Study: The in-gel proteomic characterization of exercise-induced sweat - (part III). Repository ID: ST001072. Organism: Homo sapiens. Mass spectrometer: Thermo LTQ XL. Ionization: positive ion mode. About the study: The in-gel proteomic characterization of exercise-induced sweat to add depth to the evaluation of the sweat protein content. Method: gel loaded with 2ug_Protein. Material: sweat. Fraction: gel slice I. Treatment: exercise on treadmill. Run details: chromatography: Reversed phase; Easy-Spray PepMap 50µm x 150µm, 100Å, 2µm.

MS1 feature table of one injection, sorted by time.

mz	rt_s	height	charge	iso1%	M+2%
1074.857	682	3.4e3	-	-	-
725.851	682	3.3e3	-	-	-
861.804	682	3.2e3	-	-	-
562.896	689	5.6e4	-	-	-
658.878	689	4.5e4	-	-	-
540.915	689	2.4e4	-	-	-
462.970	689	2.1e4	-	-	-
801.969	689	2.0e4	-	-	-
693.916	689	1.9e4	-	-	-
446.927	689	1.8e4	-	-	-
1054.897	689	1.3e4	-	-	-
809.879	689	1.1e4	-	-	-
478.865	689	1.1e4	-	-	-
543.907	689	1.0e4	-	-	-
652.945	689	1.0e4	-	-	-
350.946	689	9.9e3	-	-	-
485.936	689	8.7e3	-	-	-
561.912	689	8.6e3	-	-	-
721.885	689	7.4e3	-	-	-
555.834	689	7.1e3	-	-	-
614.881	689	7.0e3	-	-	-
367.945	689	6.2e3	-	-	-
580.909	689	5.7e3	-	-	-
910.823	689	5.1e3	-	-	-
427.939	689	4.2e3	-	-	-
604.962	689	3.5e3	-	-	-
468.910	697	4.7e4	1	5	-
806.924	697	3.8e4	-	-	-
657.900	697	3.1e4	-	-	-
789.898	697	2.8e4	-	-	-
579.923	697	2.3e4	-	-	-
928.832	697	2.3e4	1	23	95
559.937	697	2.1e4	-	-	-
676.890	697	2.0e4	-	-	-
521.925	697	1.9e4	-	-	-
923.877	697	1.9e4	-	-	-
709.814	697	1.3e4	-	-	-
946.841	697	1.2e4	1	92	-
950.805	697	1.0e4	-	-	-
698.871	697	9.0e3	-	-	-
444.932	697	8.6e3	-	-	-
504.899	697	8.1e3	-	-	-
1041.842	697	7.3e3	-	-	-
1081.835	697	7.1e3	-	-	-
833.857	697	6.7e3	-	-	-
715.873	697	5.7e3	-	-	-
844.862	697	5.6e3	-	-	-
463.955	697	5.6e3	-	-	-
400.995	697	5.5e3	-	-	-
690.956	697	5.1e3	-	-	-
945.851	697	5.0e3	-	-	-
1094.889	697	4.8e3	-	-	-
374.924	697	4.6e3	-	-	-
850.858	697	4.4e3	-	-	-
831.859	697	3.9e3	-	-	-
372.928	697	3.6e3	-	-	-
463.927	697	3.3e3	-	-	-
581.918	704	5.2e4	-	-	-
586.873	704	4.7e4	1	12	-
811.879	704	4.5e4	1	11	-
564.891	704	4.3e4	1	16	-
526.880	704	3.5e4	1	10	-
925.872	704	2.5e4	1	20	-
829.890	704	2.4e4	-	-	-
834.846	704	2.0e4	-	-	-
794.853	704	1.8e4	-	-	-
584.877	704	1.7e4	-	-	-
968.824	704	1.5e4	-	-	-
1086.789	704	1.4e4	-	-	-
440.910	704	1.2e4	-	-	-
818.814	704	1.2e4	-	-	-
362.939	704	1.1e4	-	-	-
827.893	704	9.4e3	-	-	-
682.843	704	9.0e3	-	-	-
538.952	704	8.9e3	-	-	-
874.838	704	7.7e3	-	-	-
405.951	704	7.5e3	-	-	-
853.869	704	7.3e3	-	-	-
618.854	704	7.3e3	-	-	-
835.877	704	6.2e3	-	-	-
756.873	704	5.3e3	-	-	-
546.839	704	3.1e3	-	-	-
627.823	704	3.1e3	-	-	-
662.855	712	4.2e4	-	-	-
828.829	712	2.8e4	-	-	-
692.854	712	2.4e4	-	-	-
576.963	712	1.9e4	-	-	-
614.839	712	1.5e4	-	-	-
617.907	712	1.3e4	-	-	-
563.914	712	1.3e4	-	-	-
720.849	712	1.1e4	-	-	-
480.903	712	1.1e4	-	-	-
820.810	712	1.1e4	-	-	-
845.787	712	1.0e4	-	-	-
842.866	712	9.0e3	-	-	-
843.880	712	8.9e3	-	-	-
746.885	712	8.7e3	-	-	-
1329.808	712	8.4e3	-	-	-
1066.801	712	8.3e3	-	-	-
1056.891	712	7.8e3	-	-	-
1099.843	712	7.8e3	-	-	-
558.957	712	7.0e3	-	-	-
1064.807	712	6.7e3	-	-	-
957.786	712	6.4e3	-	-	-
1324.849	712	5.9e3	-	-	-
723.803	712	3.7e3	-	-	-
462.892	719	5.3e4	-	-	-
722.849	719	1.8e4	-	-	-
810.817	719	1.6e4	-	-	-
558.873	719	1.3e4	-	-	-
582.888	719	1.3e4	-	-	-
1100.777	719	1.2e4	-	-	-
697.887	719	1.1e4	-	-	-
922.915	719	1.0e4	-	-	-
490.891	719	8.4e3	-	-	-
1083.826	719	7.9e3	-	-	-
1106.796	719	7.8e3	-	-	-
616.879	719	7.6e3	-	-	-
458.921	719	7.4e3	-	-	-
818.865	719	7.0e3	-	-	-
983.826	719	6.9e3	-	-	-
492.886	719	5.3e3	-	-	-
944.811	719	4.3e3	-	-	-
684.837	727	2.5e4	1	17	-
428.917	727	2.3e4	-	-	-
576.885	727	2.0e4	-	-	-
970.820	727	2.0e4	-	-	-
588.854	727	1.6e4	-	-	-
732.846	727	1.5e4	-	-	-
568.869	727	1.5e4	-	-	-
678.820	727	1.5e4	-	-	-
724.830	727	1.4e4	-	-	-
814.790	727	1.4e4	-	-	-
524.899	727	1.4e4	-	-	-
960.780	727	1.4e4	-	-	-
954.789	727	1.4e4	-	-	-
718.812	727	1.2e4	-	-	-
714.835	727	1.1e4	-	-	-
856.824	727	1.1e4	-	-	-
836.841	727	1.1e4	-	-	-
950.767	727	1.0e4	-	-	-
710.819	727	8.7e3	-	-	-
574.845	727	8.0e3	-	-	-
866.781	727	7.7e3	-	-	-
552.934	727	7.5e3	-	-	-
1096.882	727	7.5e3	-	-	-
990.812	727	7.4e3	-	-	-
466.868	727	7.4e3	-	-	-
866.845	727	7.2e3	-	-	-
754.827	727	6.8e3	-	-	-
963.816	727	6.8e3	-	-	-
470.894	727	6.3e3	-	-	-
1059.851	727	6.2e3	-	-	-
472.887	727	5.6e3	-	-	-
894.812	727	5.5e3	-	-	-
502.884	727	5.4e3	-	-	-
366.910	727	5.1e3	-	-	-
596.843	727	3.5e3	-	-	-
580.862	734	2.7e4	-	-	-
674.848	734	1.6e4	-	-	-
540.869	734	1.6e4	-	-	-
1068.797	734	1.5e4	-	-	-
927.872	734	1.4e4	-	-	-
602.844	734	1.2e4	-	-	-
964.798	734	1.2e4	-	-	-
1088.785	734	1.2e4	-	-	-
460.916	734	1.0e4	-	-	-
1236.755	734	9.4e3	-	-	-
850.805	734	9.1e3	-	-	-
691.877	734	8.4e3	-	-	-
827.842	734	8.4e3	-	-	-
659.897	734	8.3e3	-	-	-
1138.730	734	6.0e3	-	-	-
470.872	734	4.6e3	-	-	-
721.807	734	4.1e3	-	-	-
496.878	734	4.1e3	-	-	-
734.842	741	5.1e4	-	-	-
796.848	741	3.6e4	1	19	-
946.793	741	3.5e4	-	-	-
716.834	741	2.5e4	-	-	-
870.816	741	2.2e4	-	-	-
464.888	741	2.0e4	-	-	-
638.859	741	1.9e4	-	-	-
812.821	741	1.8e4	-	-	-
800.826	741	1.7e4	-	-	-
432.893	741	1.7e4	-	-	-
952.810	741	1.5e4	-	-	-
444.887	741	1.3e4	-	-	-
970.877	741	1.2e4	-	-	-
392.907	741	1.2e4	-	-	-
756.824	741	1.1e4	-	-	-
698.826	741	1.1e4	-	-	-
942.776	741	1.1e4	-	-	-
868.780	741	1.1e4	-	-	-
1002.758	741	1.1e4	-	-	-
986.782	741	9.3e3	-	-	-
830.825	741	8.6e3	-	-	-
862.795	741	8.2e3	-	-	-
857.808	741	7.5e3	-	-	-
532.855	741	6.2e3	-	-	-
